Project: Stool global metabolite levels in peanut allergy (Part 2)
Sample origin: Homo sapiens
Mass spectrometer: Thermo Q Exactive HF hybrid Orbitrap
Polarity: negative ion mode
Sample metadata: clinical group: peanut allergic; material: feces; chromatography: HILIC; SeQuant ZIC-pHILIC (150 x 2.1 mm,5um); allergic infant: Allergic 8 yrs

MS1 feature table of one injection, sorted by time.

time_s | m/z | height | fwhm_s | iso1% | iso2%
508 | 243.051 | 5.6e4 | 15 | - | -
508 | 304.104 | 5.6e4 | 11 | - | -
508 | 209.012 | 4.9e4 | 12 | - | -
508 | 288.080 | 4.5e4 | 8 | - | -
508 | 233.047 | 4.4e4 | 10 | - | -
508 | 293.114 | 4.4e4 | 24 | - | -
508 | 96.976 | 4.1e4 | 30 | - | -
509 | 151.059 | 3.0e5 | 8 | - | -
509 | 113.024 | 2.8e5 | 15 | - | -
509 | 188.056 | 1.1e5 | 16 | - | -
509 | 396.151 | 8.2e4 | 16 | - | -
509 | 200.056 | 7.2e4 | 32 | - | -
509 | 330.167 | 5.6e4 | 22 | - | -
509 | 379.135 | 4.8e4 | 16 | - | -
509 | 410.178 | 4.2e4 | 9 | - | -
511 | 378.115 | 2.5e5 | 13 | 16 | -
511 | 171.066 | 2.5e5 | 16 | 10 | -
511 | 180.059 | 2.1e5 | 17 | 23 | -
511 | 253.072 | 1.7e5 | 18 | 9 | -
511 | 289.093 | 1.4e5 | 25 | - | -
511 | 441.172 | 8.3e4 | 20 | - | -
511 | 412.111 | 7.0e4 | 13 | - | -
511 | 143.034 | 6.8e4 | 35 | - | -
511 | 129.055 | 5.7e4 | 19 | - | -
511 | 361.114 | 5.7e4 | 31 | - | -
511 | 246.098 | 5.5e4 | 37 | - | -
511 | 161.009 | 4.7e4 | 13 | - | -
511 | 195.051 | 4.6e4 | 20 | - | -
511 | 181.087 | 4.2e4 | 12 | - | -
512 | 214.021 | 2.3e5 | 24 | - | -
512 | 142.050 | 2.2e5 | 23 | - | -
512 | 309.059 | 2.0e5 | 13 | - | -
512 | 115.076 | 1.8e5 | 25 | - | -
512 | 121.029 | 1.5e5 | 14 | - | -
512 | 261.062 | 9.0e4 | 25 | - | -
512 | 113.035 | 8.9e4 | 11 | - | -
512 | 72.992 | 8.3e4 | 16 | - | -
512 | 260.114 | 7.7e4 | 24 | - | -
512 | 90.027 | 6.8e4 | 19 | - | -
512 | 125.035 | 6.5e4 | 19 | - | -
512 | 280.028 | 6.3e4 | 14 | - | -
512 | 215.067 | 5.6e4 | 11 | - | -
512 | 563.157 | 4.7e4 | 19 | - | -
512 | 176.071 | 4.6e4 | 16 | - | -
512 | 179.012 | 4.5e4 | 16 | - | -
512 | 258.057 | 4.4e4 | 10 | - | -
512 | 413.123 | 4.4e4 | 20 | - | -
514 | 193.035 | 1.1e5 | 18 | - | -
514 | 392.087 | 8.5e4 | 14 | - | -
514 | 140.035 | 6.2e4 | 11 | - | -
514 | 191.019 | 5.6e4 | 21 | - | -
514 | 92.021 | 4.9e4 | 11 | - | -
514 | 266.089 | 4.6e4 | 10 | - | -
514 | 114.935 | 4.3e4 | 32 | - | -
515 | 400.146 | 2.6e5 | 16 | 14 | -
515 | 192.033 | 1.8e5 | 26 | - | -
515 | 263.077 | 1.3e5 | 65 | - | -
515 | 442.157 | 5.2e4 | 23 | - | -
515 | 83.013 | 5.0e4 | 22 | - | -
515 | 94.996 | 4.1e4 | 30 | - | -
515 | 316.152 | 4.1e4 | 20 | - | -
516 | 370.135 | 1.5e5 | 14 | - | -
516 | 323.030 | 1.4e5 | 15 | - | -
516 | 272.077 | 1.1e5 | 14 | - | -
516 | 225.007 | 1.0e5 | 16 | - | -
516 | 397.187 | 9.7e4 | 16 | 15 | -
516 | 242.078 | 9.0e4 | 18 | - | -
516 | 108.019 | 8.8e4 | 14 | - | -
516 | 343.116 | 7.6e4 | 17 | - | -
516 | 198.089 | 7.3e4 | 13 | 37 | -
516 | 171.040 | 6.9e4 | 19 | - | -
516 | 170.094 | 6.3e4 | 11 | - | -
516 | 171.139 | 6.0e4 | 33 | - | -
516 | 270.109 | 5.9e4 | 19 | - | -
516 | 115.039 | 5.8e4 | 13 | - | -
516 | 145.061 | 5.2e4 | 11 | - | -
516 | 412.146 | 4.8e4 | 22 | - | -
516 | 213.000 | 4.4e4 | 23 | - | -
518 | 325.041 | 2.1e5 | 16 | - | -
518 | 150.049 | 1.2e5 | 8 | - | -
518 | 131.071 | 9.0e4 | 40 | - | -
518 | 108.019 | 7.1e4 | 19 | - | -
518 | 222.070 | 5.6e4 | 30 | - | -
518 | 233.030 | 5.3e4 | 19 | - | -
518 | 150.958 | 4.9e4 | 13 | - | -
518 | 149.078 | 4.8e4 | 13 | - | -
518 | 98.024 | 4.8e4 | 30 | - | -
518 | 103.998 | 4.5e4 | 29 | - | -
518 | 195.033 | 4.4e4 | 10 | - | -
518 | 351.156 | 4.2e4 | 12 | - | -
519 | 235.008 | 2.4e5 | 19 | - | -
519 | 173.045 | 1.3e5 | 15 | - | -
519 | 261.134 | 9.8e4 | 14 | - | -
519 | 331.090 | 7.9e4 | 21 | - | -
519 | 150.586 | 7.1e4 | 13 | - | -
519 | 129.055 | 7.1e4 | 14 | - | -
519 | 151.467 | 6.8e4 | 18 | - | -
519 | 300.352 | 6.6e4 | 10 | - | -
519 | 188.067 | 6.5e4 | 22 | - | -
519 | 191.018 | 5.6e4 | 9 | - | -
519 | 189.040 | 5.2e4 | 11 | - | -
519 | 89.039 | 5.0e4 | 30 | - | -
519 | 277.130 | 4.8e4 | 11 | - | -
519 | 173.056 | 4.8e4 | 15 | - | -
519 | 179.099 | 4.6e4 | 24 | - | -
519 | 309.082 | 4.4e4 | 19 | - | -
519 | 152.063 | 4.1e4 | 14 | - | -
519 | 242.066 | 4.0e4 | 7 | - | -
520 | 217.071 | 3.1e5 | 16 | 12 | -
520 | 301.079 | 7.3e4 | 13 | - | -
520 | 117.055 | 6.1e4 | 9 | - | -
520 | 103.039 | 4.5e4 | 16 | - | -
520 | 96.976 | 4.2e4 | 25 | - | -
522 | 214.083 | 1.6e5 | 15 | - | -
522 | 223.082 | 1.2e5 | 42 | - | -
522 | 172.061 | 1.0e5 | 13 | - | -
522 | 96.969 | 9.1e4 | 15 | - | -
522 | 333.095 | 8.4e4 | 14 | - | -
522 | 217.035 | 7.6e4 | 18 | - | -
522 | 223.061 | 5.5e4 | 17 | - | -
522 | 459.119 | 5.3e4 | 14 | - | -
522 | 93.546 | 5.1e4 | 9 | - | -
522 | 89.008 | 4.6e4 | 21 | - | -
523 | 387.108 | 1.5e5 | 19 | 27 | -
523 | 182.045 | 1.2e5 | 18 | - | -
523 | 121.029 | 1.1e5 | 10 | - | -
523 | 203.067 | 9.1e4 | 18 | - | -
523 | 181.036 | 9.1e4 | 14 | - | -
523 | 293.088 | 7.2e4 | 113 | - | -
523 | 115.039 | 5.3e4 | 7 | - | -
523 | 145.050 | 5.1e4 | 15 | - | -
523 | 150.586 | 4.9e4 | 6 | - | -
523 | 201.077 | 4.8e4 | 22 | - | -
523 | 117.018 | 4.7e4 | 9 | - | -
523 | 244.083 | 4.5e4 | 6 | - | -
523 | 333.130 | 4.4e4 | 7 | - | -
523 | 279.099 | 4.2e4 | 18 | - | -
523 | 149.012 | 4.2e4 | 14 | - | -
523 | 152.986 | 4.1e4 | 10 | - | -
525 | 125.035 | 3.1e5 | 16 | 7 | -
525 | 81.045 | 1.8e5 | 11 | - | -
525 | 326.111 | 8.2e4 | 11 | - | -
525 | 185.045 | 8.1e4 | 20 | - | -
525 | 287.078 | 6.6e4 | 15 | - | -
525 | 95.979 | 6.4e4 | 37 | - | -
525 | 240.096 | 4.3e4 | 13 | - | -
526 | 148.043 | 1.6e5 | 12 | - | -
526 | 91.039 | 1.1e5 | 18 | - | -
526 | 455.178 | 6.4e4 | 18 | - | -
526 | 117.055 | 5.2e4 | 21 | - | -
528 | 193.050 | 1.2e5 | 18 | 16 | -
528 | 164.071 | 9.2e4 | 50 | - | -
528 | 140.035 | 6.5e4 | 21 | - | -
528 | 150.042 | 5.5e4 | 7 | - | -
528 | 349.045 | 4.1e4 | 9 | - | -
529 | 239.092 | 2.7e5 | 16 | - | -
529 | 103.998 | 4.9e4 | 22 | - | -
530 | 201.088 | 2.9e5 | 19 | 9 | -
530 | 236.077 | 2.2e5 | 14 | - | -
530 | 395.167 | 9.9e4 | 16 | - | -
530 | 214.072 | 9.3e4 | 22 | - | -
530 | 150.042 | 9.2e4 | 9 | - | -
530 | 219.098 | 8.1e4 | 34 | - | -
530 | 113.024 | 7.7e4 | 18 | - | -
530 | 129.055 | 5.6e4 | 18 | - | -
530 | 156.066 | 5.0e4 | 19 | - | -
530 | 131.045 | 4.9e4 | 4 | - | -
530 | 171.139 | 4.6e4 | 22 | - | -
530 | 154.036 | 4.6e4 | 11 | - | -
530 | 150.056 | 4.4e4 | 13 | - | -
531 | 232.082 | 2.1e5 | 18 | 8 | -
531 | 175.072 | 1.7e5 | 12 | - | -
531 | 275.125 | 8.0e4 | 13 | - | -
531 | 278.125 | 7.4e4 | 22 | - | -
531 | 437.166 | 4.0e4 | 18 | - | -
533 | 88.039 | 1.9e5 | 14 | - | -
533 | 231.087 | 7.4e4 | 24 | - | -
533 | 186.077 | 6.3e4 | 29 | - | -
533 | 363.120 | 5.0e4 | 12 | - | -
533 | 206.082 | 4.9e4 | 18 | - | -
533 | 418.103 | 4.8e4 | 16 | - | -
533 | 122.024 | 4.3e4 | 18 | - | -
533 | 150.056 | 4.2e4 | 16 | - | -
534 | 131.046 | 6.3e4 | 10 | - | -
534 | 193.097 | 6.2e4 | 14 | - | -
534 | 387.202 | 4.6e4 | 14 | - | -
534 | 127.039 | 4.5e4 | 19 | - | -
534 | 103.998 | 4.2e4 | 19 | - | -
535 | 88.039 | 2.0e5 | 36 | - | -
535 | 158.082 | 1.0e5 | 18 | - | -
535 | 145.061 | 1.0e5 | 12 | - | -
535 | 145.050 | 5.3e4 | 10 | - | -
537 | 102.055 | 6.9e4 | 18 | - | -
537 | 115.039 | 5.3e4 | 18 | - | -
537 | 128.395 | 4.7e4 | 16 | - | -
537 | 168.066 | 4.4e4 | 24 | - | -
538 | 163.061 | 2.4e5 | 20 | 7 | -
540 | 205.035 | 9.4e4 | 17 | - | -
540 | 171.023 | 4.8e4 | 14 | - | -
543 | 378.115 | 8.6e4 | 12 | - | -
